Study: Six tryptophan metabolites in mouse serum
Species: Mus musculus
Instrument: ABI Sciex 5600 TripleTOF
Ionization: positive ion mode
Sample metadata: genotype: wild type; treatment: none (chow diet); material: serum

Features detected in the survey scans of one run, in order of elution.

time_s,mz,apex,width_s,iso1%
228,55.9341,9.0e1,23,-
228,177.9475,8.2e1,54,-
228,393.2998,7.1e1,26,-
228,142.9600,5.6e1,23,-
228,284.8687,4.3e1,21,-
231,127.0389,1.0e2,13,-
231,59.0493,4.1e1,16,-
233,394.1647,4.8e2,21,-
233,166.0851,2.7e2,16,-
233,204.9819,8.9e1,21,-
233,205.9894,8.1e1,10,-
233,355.1085,5.8e1,13,-
236,136.0749,1.9e2,13,-
236,308.0880,1.2e2,47,-
236,115.9630,5.3e1,21,-
238,271.1157,8.7e2,16,16
238,213.1117,5.3e2,10,-
238,177.0901,2.5e2,16,-
238,195.1011,2.0e2,13,-
238,234.9636,1.3e2,18,-
238,197.0794,9.0e1,28,-
238,293.0999,8.5e1,18,-
238,130.0860,3.8e1,13,-
241,284.2070,1.1e3,10,-
241,239.1486,8.1e2,10,-
241,199.0956,7.2e2,13,-
241,181.0860,2.2e2,23,-
241,163.0755,2.0e2,16,-
241,116.0701,7.1e1,109,-
241,171.0985,6.0e1,21,-
241,139.9623,4.3e1,23,-
244,157.0829,5.4e2,10,-
244,53.8447,1.3e2,10,-
244,275.8881,1.1e2,57,-
244,301.1404,1.1e2,16,-
244,114.9697,8.9e1,23,-
244,136.9221,6.8e1,52,-
244,60.0440,6.2e1,23,-
246,225.0735,6.4e2,23,-
246,185.0807,1.5e2,16,-
246,167.0693,1.2e2,13,-
246,102.0917,4.9e1,23,-
249,190.0493,6.3e2,10,-
249,315.1549,6.8e1,13,-
251,245.0985,7.3e2,10,-
251,95.0852,7.0e2,18,-
251,132.1016,1.3e2,18,-
257,114.0905,4.3e2,13,-
257,335.1250,2.7e2,54,-
257,336.1300,1.6e2,21,-
257,236.9387,1.4e2,39,-
257,361.2327,8.2e1,44,-
257,446.1236,5.6e1,23,-
257,99.9677,5.0e1,28,-
257,154.9672,4.7e1,31,-
259,299.0440,7.7e2,8,-
259,201.1095,6.8e2,8,-
259,332.0972,1.6e2,16,-
259,171.9922,8.9e1,41,-
259,184.0609,7.4e1,18,-
262,213.1093,5.1e2,18,-
262,420.1774,3.9e2,10,-
262,182.0788,3.3e2,13,-
262,62.8662,1.3e2,21,-
262,384.3101,1.2e2,93,-
262,363.0744,5.4e1,52,-
264,122.9634,3.2e2,218,-
264,68.9932,1.9e2,181,-
267,211.0937,9.9e2,10,-
267,365.0836,6.0e2,8,-
267,153.0898,5.6e2,10,-
267,309.2024,9.3e1,23,-
267,218.9691,9.2e1,13,-
267,121.0642,7.3e1,16,-
267,193.0844,6.8e1,16,-
267,126.9619,6.3e1,62,-
267,102.0905,5.1e1,13,-
269,173.0802,1.3e3,10,-
269,257.1462,8.2e1,41,-
269,210.9243,7.6e1,16,-
272,319.1357,1.1e3,8,-
272,390.1871,1.0e3,13,-
272,139.0747,7.4e1,13,-
272,356.2813,5.0e1,16,-
272,275.1618,4.7e1,13,-
272,142.9604,3.7e1,16,-
275,317.1205,3.6e2,16,-
275,55.0079,1.6e2,57,-
275,255.0569,6.2e1,13,-
277,68.0114,1.0e3,502,-
277,225.1107,6.4e1,21,-
277,131.9678,5.0e1,16,-
282,213.1098,1.2e3,16,15
282,115.0744,5.2e2,16,-
282,137.0949,2.3e2,21,-
282,285.1312,2.0e2,10,-
282,404.2129,7.1e1,31,-
285,195.1004,3.1e2,23,-
285,177.0893,3.0e2,10,-
285,341.0929,9.4e1,31,-
285,292.1030,5.4e1,26,-
288,289.1257,1.2e3,8,-
288,134.0594,3.9e2,16,-
288,527.2809,2.5e2,21,-
288,243.1204,1.9e2,16,-
288,175.0336,1.8e2,8,-
288,249.1844,9.7e1,70,-
288,245.0769,6.4e1,52,-
290,171.1005,1.1e3,18,-
290,257.9799,6.1e2,18,-
290,480.1994,4.9e2,16,-
290,132.0434,2.2e2,18,-
290,232.9763,2.2e2,16,-
290,377.9308,1.8e2,16,-
290,545.2946,1.8e2,13,-
290,292.9906,1.6e2,16,-
290,82.9962,1.4e2,207,-
290,279.0912,1.3e2,54,-
290,209.1173,1.1e2,18,-
290,115.9632,9.0e1,21,-
290,309.9671,6.4e1,21,-
293,217.1062,1.2e3,10,-
293,125.1067,9.4e2,13,-
293,269.0092,2.2e2,10,-
293,116.1059,2.0e2,16,-
293,221.0781,8.5e1,26,-
295,239.0887,7.0e2,10,-
295,420.1780,4.7e2,18,-
295,290.9899,2.5e2,13,-
295,340.9625,1.4e2,16,-
295,199.0948,1.2e2,16,-
295,371.3141,6.0e1,16,-
298,327.2015,8.6e2,16,-
298,309.1993,2.0e2,18,-
298,55.0096,1.9e2,34,-
298,259.1149,1.5e2,21,-
298,133.0518,1.3e2,13,-
298,56.0115,1.3e2,210,-
298,392.2823,1.2e2,16,-
298,257.1433,9.1e1,34,-
298,128.9704,7.8e1,60,-
298,184.9856,7.7e1,28,-
298,281.1008,6.3e1,31,-
298,148.0392,5.8e1,23,-
301,515.2817,1.6e2,16,-
301,223.1536,1.0e2,16,-
301,229.1058,6.8e1,18,-
303,207.0622,1.1e3,10,-
303,183.1007,4.6e2,13,-
303,169.0849,4.0e2,21,-
303,123.0797,3.4e2,10,-
303,151.0748,2.8e2,10,-
303,225.0703,2.3e2,28,-
303,232.1537,2.2e2,13,-
303,164.9196,1.1e2,39,-
303,132.1015,1.1e2,13,-
303,327.0764,9.2e1,16,-
303,145.9293,8.4e1,98,-
306,358.2009,2.5e2,39,-
306,128.9499,1.3e2,85,-
306,639.3540,1.2e2,21,-
306,236.9425,1.1e2,31,-
306,109.1003,9.3e1,21,-
306,136.0631,9.1e1,13,-
306,197.0789,8.7e1,47,-
306,102.0917,4.7e1,26,-
306,275.8887,3.8e1,16,-
308,485.2719,8.4e2,18,-
311,299.0447,1.1e3,16,-
311,249.0699,6.4e2,10,-
311,139.0749,2.2e2,18,-
313,320.1747,9.4e2,10,-
313,361.2376,3.0e2,18,-
313,638.3469,2.9e2,16,-
313,366.1553,2.6e2,13,-
313,61.0393,2.2e2,295,-
313,127.0745,2.1e2,8,-
313,114.0908,2.0e2,10,-
313,71.9291,1.6e2,16,-
313,156.9660,1.1e2,54,-
313,69.9938,1.1e2,13,-
313,182.9616,9.3e1,34,-
313,59.0486,7.0e1,41,-
316,137.0955,5.4e2,16,-
316,242.1075,3.9e2,16,-
316,119.0854,3.5e2,16,-
316,272.0342,3.3e2,13,-
316,275.1053,1.1e2,18,-
316,125.0949,5.7e1,26,-
319,333.1521,1.2e3,13,-
319,134.0807,1.1e2,10,-
319,159.9630,1.0e2,36,-
319,301.1398,1.0e2,18,-
321,129.0525,1.9e2,16,-
321,149.0228,1.7e2,91,-
321,343.1345,1.4e2,18,-
321,341.0970,1.4e2,18,-
321,81.9365,1.3e2,10,-
321,143.9576,1.1e2,41,-
321,235.1700,9.6e1,18,-
321,154.9659,7.8e1,26,-
321,108.0802,5.0e1,41,-
324,215.1261,3.3e2,21,-
324,146.0597,3.3e2,18,-
324,287.1467,2.9e2,8,-
324,55.0064,1.5e2,34,-
324,91.0538,7.9e1,16,-
324,275.1606,6.1e1,16,-
326,95.0852,9.8e2,13,-
326,243.1230,5.2e2,13,-
326,564.2346,1.5e2,10,-
326,177.0523,5.8e1,18,-
329,285.1341,1.1e2,16,-
332,312.2388,5.9e2,10,-
332,235.0936,3.2e2,13,-
332,750.4237,2.7e2,10,-
332,89.9389,2.5e2,10,-
332,355.1090,1.5e2,13,-
332,215.0170,1.1e2,26,-
332,84.9594,1.0e2,47,-
332,195.0641,1.0e2,16,-
332,133.9266,9.8e1,65,-
332,77.9990,9.2e1,28,-
334,749.4178,2.4e2,23,-
334,626.3540,1.7e2,21,-
334,159.9642,6.6e1,10,-
337,303.1430,3.8e2,21,-
339,153.0910,1.1e3,16,-
339,552.3162,1.4e2,21,-
345,283.1161,9.9e2,10,-
345,377.1754,7.5e2,8,-
345,267.1202,4.1e2,23,-
347,499.2864,6.7e2,21,-
347,225.1091,6.7e2,10,-
347,208.9434,3.5e2,16,-
350,211.0972,1.2e2,16,-
352,253.1044,1.2e3,10,-
352,213.1099,8.0e2,16,-
352,195.0991,4.5e2,8,-
352,822.7597,1.7e2,23,-
352,313.1455,1.1e2,13,-
352,235.0924,9.0e1,13,-
355,121.0643,1.1e3,8,-
355,860.4891,1.3e2,21,-
355,833.7505,1.0e2,16,-
358,181.0829,7.2e2,16,-
358,422.1943,3.9e2,21,-
358,771.7911,3.0e2,26,62
358,307.0838,2.1e2,73,-
358,257.1432,1.5e2,21,-
360,139.0748,1.4e3,10,-
360,707.4085,1.1e3,10,59
360,140.0675,7.7e2,23,15
360,239.0884,4.3e2,28,-
360,259.1510,3.3e2,21,-
360,335.1248,3.2e2,106,-
360,439.0924,3.0e2,18,-
360,737.4151,2.4e2,16,-
360,373.1507,2.3e2,16,-
360,782.2798,2.1e2,36,86
360,837.7278,1.6e2,10,-
360,279.1200,1.4e2,16,-
360,177.0896,1.4e2,21,-
360,249.1099,1.1e2,16,-
360,333.1558,7.4e1,18,-
363,283.1147,1.2e3,10,8
363,311.2058,4.5e2,10,-
363,356.2636,3.1e2,16,-
363,358.2008,1.6e2,41,-
363,273.1298,1.3e2,23,-
363,97.9675,1.2e2,57,-
363,249.1843,1.1e2,36,-
363,516.2623,1.0e2,21,-
363,184.0582,8.9e1,39,-
365,215.1256,6.5e2,10,-
365,179.1060,6.2e2,8,-
365,822.2552,1.6e2,21,-
368,531.2752,8.2e2,13,-
368,412.2084,7.6e2,8,-
368,347.1670,4.3e2,16,-
368,446.1939,1.7e2,34,-
368,79.0207,5.7e1,49,-
368,81.9367,5.0e1,21,-
370,185.1150,3.3e2,10,-
370,775.4525,1.7e2,23,-
370,620.7467,1.6e2,23,-
370,624.3354,1.2e2,18,-
370,171.9930,8.2e1,16,-
370,210.9236,8.0e1,31,-
370,171.0997,7.2e1,18,-
370,133.9278,6.6e1,18,-
373,610.3549,9.5e2,18,37
373,475.2888,7.9e1,23,-
376,208.0953,1.0e3,10,-
376,272.0335,7.9e2,10,-
376,273.0411,5.7e2,10,-
376,818.4755,4.1e2,18,76
376,503.1801,2.9e2,13,-
376,842.3725,1.7e2,16,-
376,831.4980,1.5e2,26,-
376,398.7521,1.4e2,23,-
376,221.0797,1.2e2,28,-
376,313.1425,1.2e2,28,-
376,341.0926,1.1e2,44,-
376,53.8440,9.5e1,54,-
378,230.0782,9.9e2,10,-
378,188.0701,8.7e2,10,13
378,125.0951,7.5e2,16,-
378,183.1000,5.0e2,10,-
378,226.1046,4.6e2,13,-
378,255.0565,4.4e2,13,-
378,143.1062,3.6e2,18,-
378,205.0822,3.2e2,16,-
378,204.1228,3.0e2,18,-
378,207.0991,2.6e2,10,-
378,436.3419,2.2e2,13,-
378,169.0849,1.7e2,28,-
378,539.3214,1.3e2,18,-
378,560.8025,1.2e2,21,-
378,561.8111,1.1e2,18,-
378,247.0922,1.0e2,26,-
378,384.3096,9.7e1,26,-
378,838.2248,9.6e1,31,-
378,145.9291,7.5e1,28,-
378,229.1411,5.0e1,23,-
381,181.0845,2.1e2,26,-
381,672.3801,7.1e1,18,-
381,137.0956,6.4e1,16,-
383,130.0644,3.0e2,21,-
383,375.1972,2.3e2,16,-
383,304.1804,2.0e2,21,-
383,627.3293,1.8e2,16,-
383,594.3527,1.7e2,13,-
383,616.3400,1.5e2,36,-
386,179.1060,5.4e2,16,-
386,139.0748,5.0e2,10,-
386,161.0955,1.7e2,78,-
389,929.5431,5.1e2,23,54
389,372.2587,5.0e2,10,-
389,355.2322,4.4e2,16,-
389,283.1153,4.1e2,21,-
389,538.8209,4.1e2,18,-
389,476.2673,2.9e2,13,-
389,400.2881,2.8e2,13,-
389,309.2042,2.7e2,23,-
389,624.3622,2.4e2,10,-
389,156.9659,2.3e2,10,-
389,124.9643,2.2e2,57,-
389,886.5264,2.2e2,21,82
389,392.2864,2.2e2,10,-
389,650.8659,2.1e2,10,-
389,236.9384,1.8e2,78,-
389,317.1572,1.7e2,23,-
389,281.1950,1.6e2,16,-
389,943.0661,1.5e2,13,-
389,602.8401,1.4e2,16,-
389,301.1591,1.3e2,16,-
389,165.0900,1.3e2,41,-
389,55.9339,1.0e2,88,-
389,69.9931,8.8e1,44,-
389,129.0523,6.5e1,41,-
391,303.1774,8.6e2,21,-
391,608.3391,2.5e2,10,-
394,299.1454,8.1e2,23,-
394,721.4220,6.2e2,23,-
394,531.8026,3.6e2,10,52
394,391.1934,3.2e2,18,-
394,608.8406,3.0e2,23,-
394,55.0084,1.8e2,85,-
394,350.2254,1.3e2,16,-
396,672.3713,2.2e2,18,91
396,265.1047,1.8e2,52,-
399,272.0339,5.0e2,10,-
399,641.8967,1.4e2,21,-
399,650.3900,1.3e2,13,-
399,515.8189,8.9e1,18,-
402,738.3975,3.2e2,10,-
402,285.1310,3.2e2,26,-
402,663.8731,3.1e2,21,60
402,727.4091,2.4e2,18,-
402,705.9178,2.4e2,10,-
402,461.2952,2.1e2,10,-
402,565.3510,2.0e2,18,-
402,509.8188,1.9e2,23,101
402,236.1672,1.8e2,44,-
402,627.8843,1.7e2,26,-
402,706.9036,1.6e2,21,-
402,998.0952,1.1e2,23,-
402,116.0701,9.2e1,70,-
402,406.2631,8.5e1,16,-
402,203.0525,7.2e1,31,-
402,84.9593,6.9e1,62,-
404,193.0833,2.2e2,18,-
404,602.3402,2.0e2,23,-
404,186.9557,1.7e2,52,-
404,239.1267,1.6e2,49,-
404,705.4242,1.2e2,10,-
404,547.5840,9.2e1,18,-
404,149.0227,8.5e1,62,-
404,609.3422,7.3e1,26,-
